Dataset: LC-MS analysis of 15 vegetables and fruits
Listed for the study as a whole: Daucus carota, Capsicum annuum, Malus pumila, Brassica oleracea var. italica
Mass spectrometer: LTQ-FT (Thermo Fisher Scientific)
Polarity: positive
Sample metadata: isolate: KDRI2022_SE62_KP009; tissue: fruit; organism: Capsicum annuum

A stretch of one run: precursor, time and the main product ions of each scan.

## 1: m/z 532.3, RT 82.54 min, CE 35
m/z 196.0|889 252.6|160 313.3|147 335.4|254 353.3|375 369.4|133 441.8|222 472.4|137 486.9|138 497.3|139 501.2|162 514.3|999 515.2|357 520.9|260.

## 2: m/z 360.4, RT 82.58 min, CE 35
m/z 115.0|24 117.0|35 118.9|616 240.2|999 242.3|336 342.1|100.

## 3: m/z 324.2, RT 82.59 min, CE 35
m/z 212.1|31 268.1|999.

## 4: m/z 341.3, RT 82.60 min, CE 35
m/z 307.2|73 325.2|999.

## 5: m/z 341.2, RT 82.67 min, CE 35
m/z 108.9|26 247.3|35 307.3|65 325.1|999.

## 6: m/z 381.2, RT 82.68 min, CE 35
m/z 308.2|56 345.2|23 360.7|20 363.2|999 364.3|36 371.7|46.

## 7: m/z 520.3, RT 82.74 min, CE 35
m/z 184.0|999 502.4|599.

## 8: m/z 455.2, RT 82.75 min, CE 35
m/z 227.1|20 291.2|999 409.2|24 437.2|108.

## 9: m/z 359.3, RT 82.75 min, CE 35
m/z 243.1|25 247.2|44 251.2|191 265.2|82 287.2|25 315.2|30 323.2|53 331.2|25 341.1|999 342.2|30.

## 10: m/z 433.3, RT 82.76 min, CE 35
m/z 146.9|95 164.9|47 195.1|36 215.2|303 233.2|340 251.1|999 268.9|463 269.6|28 345.3|41 384.0|34 391.3|34 400.8|29 414.3|28 415.3|368.

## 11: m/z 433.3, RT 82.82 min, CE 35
m/z 133.0|52 134.9|24 144.9|25 147.0|84 151.0|28 169.1|36 191.1|26 215.1|261 233.1|175 251.1|999 269.1|296 359.2|23 415.1|281 416.4|29.

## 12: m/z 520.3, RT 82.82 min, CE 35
m/z 184.0|999 185.1|289 283.4|26 301.1|22 313.1|20 459.4|30 502.7|147 503.4|703 508.1|23.

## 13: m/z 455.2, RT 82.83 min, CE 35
m/z 291.1|999 437.1|52.

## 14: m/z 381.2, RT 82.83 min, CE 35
m/z 290.9|36 293.3|25 308.5|51 340.2|27 353.3|22 363.2|999 372.4|25.

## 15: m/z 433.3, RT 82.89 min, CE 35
m/z 145.1|28 147.0|54 151.0|25 155.0|31 165.0|21 169.0|39 215.1|278 233.2|245 251.1|999 269.0|286 414.5|55 415.1|189 416.3|30.

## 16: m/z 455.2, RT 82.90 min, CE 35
m/z 291.1|999 437.3|41.

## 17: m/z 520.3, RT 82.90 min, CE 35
m/z 184.0|999 185.0|290 347.2|24 348.5|25 447.3|64 457.6|24 489.8|22 503.3|856.

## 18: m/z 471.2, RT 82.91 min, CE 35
m/z 194.9|234 201.0|279 217.9|946 307.1|904 325.0|236 397.3|190 413.1|214 415.5|273 426.5|315 430.0|999 435.0|340 447.4|302 452.4|265 453.2|879.

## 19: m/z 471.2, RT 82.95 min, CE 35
m/z 209.3|165 217.8|520 241.2|134 283.2|134 307.2|432 323.3|162 331.0|166 379.4|163 382.6|239 383.2|160 430.1|731 438.5|308 448.0|196 453.2|999.

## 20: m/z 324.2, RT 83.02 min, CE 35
m/z 212.0|39 268.1|999.

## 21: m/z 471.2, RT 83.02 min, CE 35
m/z 177.0|543 217.0|203 218.0|999 267.3|223 293.2|214 307.2|908 327.2|414 341.2|151 373.9|381 426.1|165 430.1|531 439.1|168 453.1|952 471.1|190.

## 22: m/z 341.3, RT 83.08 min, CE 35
m/z 247.3|22 307.3|75 325.2|999.

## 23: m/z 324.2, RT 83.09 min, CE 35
m/z 212.0|27 268.2|999.

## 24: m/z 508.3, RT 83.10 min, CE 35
m/z 195.0|388 291.4|259 353.5|419 365.0|254 388.8|260 401.8|325 417.8|373 458.9|490 462.3|341 463.1|328 472.7|369 476.4|565 490.2|991 490.9|999.

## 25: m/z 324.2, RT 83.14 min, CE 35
m/z 212.1|38 268.1|999.

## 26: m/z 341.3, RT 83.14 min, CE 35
m/z 247.3|23 307.2|59 325.2|999.

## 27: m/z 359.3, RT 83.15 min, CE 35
m/z 183.0|32 201.1|31 233.3|35 245.2|35 251.2|203 265.2|147 271.2|28 310.3|33 315.1|59 323.1|48 330.4|27 340.5|133 341.3|999 349.9|28.

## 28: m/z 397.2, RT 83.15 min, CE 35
m/z 163.0|80 235.4|63 241.1|66 243.1|73 251.4|61 269.2|72 271.1|86 297.1|73 303.0|60 337.0|63 351.1|132 361.5|155 378.3|216 379.3|999.

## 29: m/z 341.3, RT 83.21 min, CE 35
m/z 122.8|21 247.3|23 307.3|72 325.2|999.

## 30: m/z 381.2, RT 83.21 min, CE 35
m/z 290.6|24 291.2|38 308.4|68 323.4|21 363.2|999 364.3|54.
